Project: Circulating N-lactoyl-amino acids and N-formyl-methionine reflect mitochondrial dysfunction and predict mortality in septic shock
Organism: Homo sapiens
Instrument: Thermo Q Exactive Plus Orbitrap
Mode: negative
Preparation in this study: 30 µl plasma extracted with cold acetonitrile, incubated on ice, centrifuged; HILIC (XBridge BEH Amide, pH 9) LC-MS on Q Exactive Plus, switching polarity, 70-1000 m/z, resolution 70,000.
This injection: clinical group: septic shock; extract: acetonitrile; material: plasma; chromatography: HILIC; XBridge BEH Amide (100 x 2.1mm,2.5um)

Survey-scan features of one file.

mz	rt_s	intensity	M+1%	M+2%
155.046	340	7.0e5	-	-
327.152	340	6.8e5	-	-
129.019	340	6.8e5	-	-
203.104	340	6.7e5	-	-
212.160	340	3.9e5	-	-
94.981	340	3.8e5	-	-
252.892	340	3.8e5	-	-
150.023	340	2.4e5	-	-
296.978	340	2.1e5	-	-
350.869	340	1.8e5	-	-
416.073	340	1.7e5	-	-
177.040	340	1.5e5	-	-
155.012	340	1.4e5	-	-
448.846	340	1.1e5	-	-
254.891	340	1.1e5	-	-
296.882	340	9.5e4	-	-
132.030	340	7.9e4	-	-
113.036	340	6.9e4	-	-
102.020	340	5.2e4	-	-
192.957	340	5.2e4	-	-
72.009	341	9.6e5	-	-
191.056	341	9.4e5	-	-
101.061	341	9.4e5	-	-
182.032	341	8.6e5	-	-
191.020	341	8.1e5	-	-
156.007	341	6.6e5	-	-
218.007	341	6.0e5	-	-
193.035	341	3.4e5	-	-
105.019	341	3.1e5	-	-
236.861	341	3.0e5	-	-
120.055	341	2.9e5	-	-
119.048	341	2.0e5	-	-
95.986	341	1.5e5	-	-
334.838	341	1.3e5	-	-
72.970	341	8.6e4	-	-
432.815	341	7.8e4	-	-
111.009	341	7.4e4	-	-
111.020	342	1.0e5	-	-
336.971	343	9.8e5	-	-
196.983	343	6.9e5	-	-
311.099	343	5.5e5	-	-
82.003	344	9.8e5	-	-
524.996	344	4.4e5	-	-
664.984	344	3.4e5	-	-
419.063	344	3.3e5	-	-
337.060	344	3.2e5	-	-
116.972	346	8.0e5	-	-
650.053	346	7.9e5	-	-
590.968	346	7.4e5	-	-
672.970	346	6.3e5	-	-
648.047	346	5.7e5	-	-
754.973	346	4.7e5	-	-
81.991	346	3.9e5	-	-
446.063	346	3.8e5	-	-
918.980	346	3.7e5	-	-
362.033	346	3.6e5	-	-
836.975	346	3.0e5	-	-
118.969	346	2.7e5	-	-
126.006	346	1.9e5	-	-
501.066	346	1.6e5	-	-
209.004	347	9.8e5	-	-
455.014	347	9.4e5	-	-
141.034	347	9.1e5	-	-
127.997	347	7.7e5	-	-
566.043	347	6.9e5	-	-
141.005	347	6.8e5	-	-
732.056	347	5.5e5	-	-
79.451	347	3.8e5	-	-
308.031	347	3.8e5	-	-
304.842	347	3.7e5	-	-
97.027	347	3.6e5	-	-
334.049	347	3.4e5	-	-
416.052	347	3.0e5	-	-
705.985	347	2.3e5	-	-
124.998	347	1.8e5	-	-
305.200	348	4.1e5	-	-
739.501	348	4.1e5	-	-
387.060	348	3.8e5	-	-
891.024	348	3.2e5	-	-
895.019	348	2.8e5	-	-
962.049	348	2.5e5	-	-
371.014	348	2.3e5	-	-
289.011	348	2.2e5	-	-
468.985	348	1.9e5	-	-
768.020	349	4.9e5	55	-
305.052	349	3.0e5	-	-
140.009	349	2.0e5	-	-
387.047	350	9.5e5	-	-
223.035	350	4.7e5	-	-
850.023	350	4.5e5	-	-
469.057	350	4.5e5	-	-
727.019	350	4.1e5	-	-
686.017	350	4.0e5	-	-
944.006	350	2.5e5	-	-
387.282	350	2.4e5	-	-
117.259	350	1.5e5	-	-
73.002	350	1.5e5	-	-
88.563	350	1.4e5	-	-
141.001	351	9.0e5	-	-
798.045	351	7.9e5	32	-
401.130	351	7.9e5	-	-
537.017	351	5.6e5	-	-
904.009	351	5.2e5	-	-
305.000	351	5.0e5	-	-
79.451	351	3.7e5	-	-
135.030	351	3.4e5	-	-
386.993	351	3.3e5	-	-
645.016	351	3.1e5	-	-
97.027	351	3.1e5	-	-
986.010	351	3.1e5	-	-
862.505	351	2.8e5	-	-
897.508	351	2.6e5	-	-
140.108	352	6.3e5	-	-
141.934	352	6.1e5	-	-
223.005	352	4.6e5	-	-
390.034	352	4.0e5	-	-
780.502	352	3.3e5	-	-
838.043	352	3.2e5	-	-
673.029	352	2.5e5	-	-
223.058	352	1.9e5	-	-
691.193	352	1.5e5	-	-
801.086	354	5.8e5	-	-
144.025	354	3.8e5	-	-
113.993	354	3.0e5	-	-
228.062	354	2.8e5	-	-
850.526	354	2.7e5	-	-
362.982	354	2.3e5	-	-
70.451	354	1.3e5	-	-
413.053	355	9.7e5	-	-
331.050	355	9.6e5	-	-
128.035	355	8.4e5	-	-
140.992	355	7.4e5	-	-
210.050	355	7.2e5	-	-
495.056	355	6.5e5	-	-
743.045	355	3.6e5	-	-
577.059	355	3.4e5	-	-
920.045	356	3.7e5	-	-
710.480	356	2.9e5	-	-
258.047	357	4.1e5	-	-
340.050	357	3.8e5	-	-
155.066	357	3.6e5	-	-
400.071	357	3.2e5	-	-
422.054	357	2.6e5	-	-
176.044	357	2.4e5	-	-
142.015	357	2.4e5	-	-
96.009	357	1.3e5	-	-
517.061	358	9.2e5	-	-
599.064	358	5.2e5	-	-
318.068	358	5.2e5	-	-
432.048	358	5.1e5	-	-
514.051	358	4.0e5	-	-
293.034	358	2.5e5	-	-
350.045	359	7.0e5	-	-
268.042	359	6.9e5	-	-
211.030	359	3.7e5	-	-
97.027	359	3.0e5	-	-
188.045	359	2.5e5	-	-
255.233	359	2.1e5	-	-
247.984	359	1.4e5	-	-
295.052	360	6.4e5	-	-
377.055	360	4.6e5	-	-
459.059	360	3.4e5	-	-
113.036	360	1.6e5	-	-
126.017	360	1.5e5	-	-
141.934	362	5.6e5	-	-
856.944	362	2.6e5	-	-
181.013	362	2.5e5	-	-
114.020	362	1.9e5	-	-
237.049	363	6.9e5	-	-
275.039	363	4.6e5	-	-
140.905	363	2.5e5	-	-
223.038	363	2.2e5	-	-
193.035	364	9.0e5	-	-
606.971	364	3.4e5	-	-
95.025	364	1.8e5	-	-
412.991	364	1.4e5	-	-
414.087	365	3.9e5	-	-
647.972	365	3.1e5	-	-
338.095	366	8.1e5	-	-
420.098	366	7.2e5	-	-
250.031	366	5.1e5	-	-
332.084	366	4.4e5	-	-
802.953	366	2.0e5	-	-
584.103	366	1.8e5	-	-
884.955	367	2.5e5	-	-
511.026	367	2.0e5	-	-
204.970	367	1.8e5	-	-
428.022	369	9.7e5	-	-
141.039	369	4.5e5	-	-
183.014	369	3.3e5	-	-
305.204	369	3.3e5	-	-
223.133	369	3.0e5	-	-
79.451	369	2.8e5	-	-
328.000	369	2.0e5	-	-
140.993	370	8.3e5	-	-
141.042	370	7.1e5	-	-
721.958	370	6.4e5	-	-
304.846	370	4.1e5	-	-
780.502	370	3.9e5	-	-
222.909	370	3.7e5	-	-
223.005	370	3.6e5	-	-
688.974	370	3.3e5	-	-
792.483	370	2.9e5	-	-
263.020	370	2.3e5	-	-
741.005	370	2.3e5	-	-
799.047	370	2.3e5	-	-
140.978	370	2.1e5	-	-
362.981	370	1.6e5	-	-
223.011	371	9.0e5	-	-
264.016	371	8.7e5	-	-
961.047	371	8.3e5	51	-
533.992	371	6.3e5	-	-
534.017	371	4.6e5	-	-
553.013	371	3.8e5	-	-
265.017	371	3.3e5	-	-
108.007	371	2.9e5	-	-
280.979	371	2.0e5	-	-
124.998	371	1.8e5	-	-
223.056	371	1.7e5	-	-
762.961	372	9.4e5	-	-
862.003	372	6.2e5	-	-
616.497	372	5.6e5	-	-
657.499	372	5.3e5	-	-
106.986	372	5.0e5	-	-
76.257	372	4.6e5	-	-
739.502	372	4.5e5	-	-
97.027	372	3.9e5	-	-
955.985	372	2.9e5	-	-
874.486	372	2.1e5	-	-
245.997	372	2.1e5	-	-
565.969	372	1.8e5	-	-
166.993	372	1.7e5	-	-
691.194	372	1.5e5	-	-
672.971	372	1.4e5	-	-
91.225	372	1.2e5	-	-
750.980	373	9.4e5	52	-
452.014	373	9.4e5	-	-
780.000	373	9.4e5	15	-
70.340	373	9.4e5	-	-
696.989	373	8.6e5	-	-
127.997	373	8.2e5	-	-
791.982	373	7.5e5	-	-
809.022	373	7.1e5	-	-
586.974	373	6.6e5	-	-
832.983	373	6.3e5	57	-
778.992	373	6.1e5	-	-
698.499	373	5.2e5	-	-
873.984	373	4.9e5	-	-
710.480	373	4.8e5	-	-
768.021	373	4.6e5	-	-
79.451	373	4.5e5	-	-
594.990	373	4.5e5	-	-
803.962	373	4.5e5	60	-
850.023	373	4.3e5	-	-
686.017	373	4.1e5	-	-
727.019	373	4.1e5	-	-
545.972	373	4.0e5	-	-
944.006	373	3.7e5	-	-
885.964	373	3.5e5	-	-
575.495	373	3.4e5	-	-
821.504	373	3.3e5	-	-
616.020	373	3.3e5	-	-
429.024	373	3.2e5	-	-
96.759	373	3.0e5	-	-
73.002	373	2.9e5	-	-
862.505	373	2.8e5	-	-
701.023	373	2.8e5	-	-
619.020	373	2.7e5	-	-
967.965	373	2.7e5	-	-
966.958	373	2.5e5	-	-
879.546	373	2.1e5	-	-
82.114	373	2.1e5	-	-
126.006	373	1.6e5	-	-
88.563	373	1.4e5	-	-
125.993	373	1.2e5	-	-
140.963	374	8.9e5	-	-
680.958	374	6.8e5	-	-
635.991	374	4.9e5	-	-
860.995	374	4.4e5	-	-
553.988	374	4.4e5	-	-
155.033	374	4.0e5	-	-
729.975	374	2.8e5	-	-
838.544	374	2.1e5	-	-
142.996	375	9.9e5	-	-
450.980	375	7.4e5	-	-
532.983	375	6.5e5	-	-
413.170	375	5.7e5	-	-
360.990	375	2.7e5	-	-
401.130	375	2.6e5	-	-
639.956	375	2.2e5	-	-
508.964	375	1.2e5	-	-
368.977	377	7.0e5	-	-
598.955	377	3.4e5	-	-
131.046	378	7.9e5	-	-
193.035	378	7.1e5	-	-
87.009	378	6.9e5	-	-
104.036	378	6.9e5	-	-
286.974	378	5.1e5	-	-
85.005	378	4.6e5	-	-
118.051	378	3.6e5	-	-
117.019	378	3.6e5	-	-
347.003	378	3.5e5	-	-
261.059	378	3.5e5	-	-
217.030	378	3.3e5	-	-
84.009	378	2.2e5	-	-
76.970	378	2.0e5	-	-
125.025	378	2.0e5	-	-
176.044	378	1.9e5	-	-
131.035	378	1.7e5	-	-
114.020	378	1.7e5	-	-
221.067	378	1.6e5	-	-
348.999	378	1.2e5	-	-
74.025	378	1.2e5	-	-
112.986	378	1.1e5	-	-
227.005	378	1.0e5	-	-
111.020	378	1.0e5	-	-
126.017	378	9.1e4	-	-
283.264	378	8.2e4	-	-
95.980	378	7.4e4	-	-
76.032	378	6.8e4	-	-
196.983	378	5.6e4	-	-
174.088	379	9.2e5	-	-
165.040	379	8.9e5	-	-
129.019	379	6.5e5	-	-
581.044	379	6.4e5	40	17
131.083	379	5.8e5	-	-
147.030	379	3.9e5	-	-
341.109	379	2.2e5	-	-
663.047	379	2.0e5	29	-
255.233	379	1.9e5	-	-
121.044	379	1.7e5	-	-
71.014	379	1.6e5	-	-
605.005	379	1.4e5	-	-
149.045	379	1.4e5	-	-
158.939	379	1.4e5	-	-
128.035	379	1.3e5	-	-
127.051	379	1.1e5	-	-
140.904	379	5.2e4	-	-
281.249	379	4.6e4	-	-
207.051	379	4.4e4	-	-
693.059	380	7.9e5	42	29
146.046	380	6.4e5	-	-
515.098	380	4.9e5	-	-
132.030	380	4.1e5	-	-
395.056	380	3.9e5	-	-
166.984	380	3.4e5	-	-
261.073	380	3.4e5	-	-
431.023	380	3.3e5	-	-
166.015	380	3.1e5	-	-
190.036	380	3.1e5	-	-
135.027	380	3.0e5	-	-
351.009	380	2.6e5	-	-
117.016	380	2.5e5	-	-
457.031	380	2.4e5	-	-
115.004	380	2.0e5	-	-
78.265	380	1.9e5	-	-
122.025	380	1.9e5	-	-
539.033	380	1.9e5	-	-
247.094	380	1.8e5	-	-
88.988	380	1.8e5	-	-
160.061	380	1.8e5	-	-
96.009	380	1.6e5	-	-
621.036	380	1.4e5	-	-
293.176	380	1.4e5	-	-
175.072	380	1.3e5	-	-
115.040	380	1.0e5	-	-
112.040	380	9.8e4	-	-
353.008	380	8.9e4	-	-
523.002	380	8.8e4	-	-
391.002	380	8.6e4	-	-
153.999	380	8.4e4	-	-
440.999	380	7.5e4	-	-
283.029	380	5.5e4	-	-
189.088	380	5.3e4	-	-
120.038	380	5.1e4	-	-
201.025	381	1.9e5	-	-
86.025	381	9.9e4	-	-
178.072	381	9.6e4	-	-
92.043	381	5.7e4	-	-
269.063	381	4.1e4	-	-
445.092	382	1.1e5	-	-
109.041	382	8.1e4	-	-
710.969	382	7.6e4	-	-
176.984	382	7.3e4	-	-
562.995	382	6.5e4	-	-
197.055	382	6.3e4	-	-
391.123	382	5.7e4	-	-
644.998	382	4.7e4	-	-
117.056	382	4.5e4	-	-
204.971	384	6.8e5	-	-
396.115	384	2.8e5	-	-
155.046	384	2.4e5	-	-
91.030	384	2.1e5	-	-
80.012	384	1.4e5	-	-
162.960	384	9.3e4	-	-
141.936	384	4.2e4	-	-
100.986	385	7.5e5	-	-
352.945	385	2.2e5	-	-
450.980	385	2.0e5	-	-
114.933	385	1.9e5	-	-
